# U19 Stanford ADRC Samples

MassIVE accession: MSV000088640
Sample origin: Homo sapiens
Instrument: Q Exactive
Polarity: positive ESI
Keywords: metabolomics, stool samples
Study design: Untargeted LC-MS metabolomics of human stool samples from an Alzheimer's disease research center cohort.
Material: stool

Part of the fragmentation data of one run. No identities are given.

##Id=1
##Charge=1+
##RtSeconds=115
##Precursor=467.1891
#M/Z|Relative intensity
69.8777|5
74.0442|5
95.9375|5
97.0289|7
102.0553|10
107.0704|5
120.0812|10
124.8957|6
166.0870|7
172.0721|7
173.0563|8
235.1097|7
287.1260|7
305.1362|7
467.1891|100

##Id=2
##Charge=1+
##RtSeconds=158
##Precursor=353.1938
#M/Z|Relative intensity
64.8846|2
70.0655|3
81.0700|2
86.0967|2
93.0700|2
95.0494|2
95.0856|2
97.0649|3
99.0442|3
105.0701|2
113.0712|3
116.8445|2
123.0808|2
125.0963|2
127.0754|2
135.1170|2
137.0601|2
138.0990|2
150.0553|2
151.1116|2
165.0911|2
238.9012|2
241.1157|4
248.1396|4
253.0151|2
263.9066|2
308.8976|2
353.1936|100

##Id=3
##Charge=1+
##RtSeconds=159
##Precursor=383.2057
#M/Z|Relative intensity
71.0494|4
79.0543|3
85.0286|6
86.0602|4
89.0597|4
91.8911|4
95.0492|5
99.0442|5
101.0596|3
109.1012|4
120.0810|4
123.0806|6
126.0916|4
127.0754|3
135.0807|3
153.0913|5
163.1116|4
165.0915|4
183.1016|4
223.1324|7
227.0891|6
284.8315|4
339.1781|7
353.1919|4
365.1579|4
365.1941|8
366.1976|3
383.2043|100

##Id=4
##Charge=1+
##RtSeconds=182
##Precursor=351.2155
#M/Z|Relative intensity
83.0495|8
85.0285|7
85.0650|10
93.0700|13
95.0491|9
95.0856|11
97.0648|8
99.0440|15
107.0857|11
109.0650|12
113.0599|9
121.1015|10
123.0807|12
125.0966|11
127.0757|7
131.0860|7
133.1014|9
135.0809|8
137.0965|10
147.1171|7
153.0912|10
165.0910|8
183.1022|9
195.1022|7
209.1171|8
315.1953|9
333.2059|11
351.2137|100

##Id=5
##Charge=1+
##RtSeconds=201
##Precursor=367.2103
#M/Z|Relative intensity
59.0496|4
69.0339|5
83.0493|4
85.0286|8
90.9767|6
93.0700|4
95.0856|4
99.0442|10
107.0857|8
109.0650|4
109.1015|4
119.0857|5
123.0805|5
125.0964|7
133.1015|6
135.0805|4
137.0965|5
147.0807|4
151.1123|4
153.0185|7
161.0963|5
165.0912|5
183.1018|5
251.1260|5
289.0706|7
331.1906|4
349.1998|7
367.2094|100

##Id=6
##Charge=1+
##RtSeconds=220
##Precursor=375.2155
#M/Z|Relative intensity
62.0604|12
81.0701|23
83.0492|10
85.0285|9
91.8914|18
93.0700|14
95.0492|12
95.0856|22
99.0442|18
99.0804|11
111.0805|11
115.0756|10
119.0856|13
121.1014|19
123.0809|18
125.0963|24
127.1122|12
133.1014|12
135.0807|17
137.0601|15
149.0969|9
153.0912|20
155.1067|13
169.0860|12
171.1015|15
183.1020|11
323.1851|10
375.2140|100

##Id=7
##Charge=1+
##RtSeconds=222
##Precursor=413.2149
#M/Z|Relative intensity
67.0546|3
81.0701|5
86.0966|3
93.0700|4
95.0857|7
97.0648|4
97.1012|3
99.0441|9
107.0856|8
109.0650|5
121.1015|4
123.0806|5
125.0965|10
127.0755|5
133.1014|6
137.0967|3
143.1073|5
145.1014|4
149.0962|7
153.0905|3
159.1168|3
167.1067|4
177.1277|3
179.1071|4
183.1023|5
209.1177|8
361.2382|3
413.2148|100

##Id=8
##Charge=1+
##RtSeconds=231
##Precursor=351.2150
#M/Z|Relative intensity
67.0546|4
81.0700|3
83.0492|4
85.0650|4
90.9768|4
95.0856|4
97.0648|5
99.0441|7
99.0805|5
101.0598|5
107.0857|5
109.1014|4
111.0806|5
121.1015|4
123.0807|3
125.0600|4
125.0963|5
133.1014|4
135.0810|3
139.0754|4
149.0962|3
153.0913|4
159.1172|4
183.1022|4
189.1280|5
209.1173|7
333.2064|5
351.2145|100

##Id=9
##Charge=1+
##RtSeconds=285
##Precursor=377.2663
#M/Z|Relative intensity
51.9916|4
67.0546|5
77.9215|4
81.0702|6
89.0130|4
90.9768|8
91.8901|5
91.8926|5
95.0857|6
97.0651|5
132.1119|4
133.1018|6
135.1170|4
137.0601|11
141.0711|4
163.0753|6
185.8757|6
239.2632|5
328.8050|5
377.2665|100
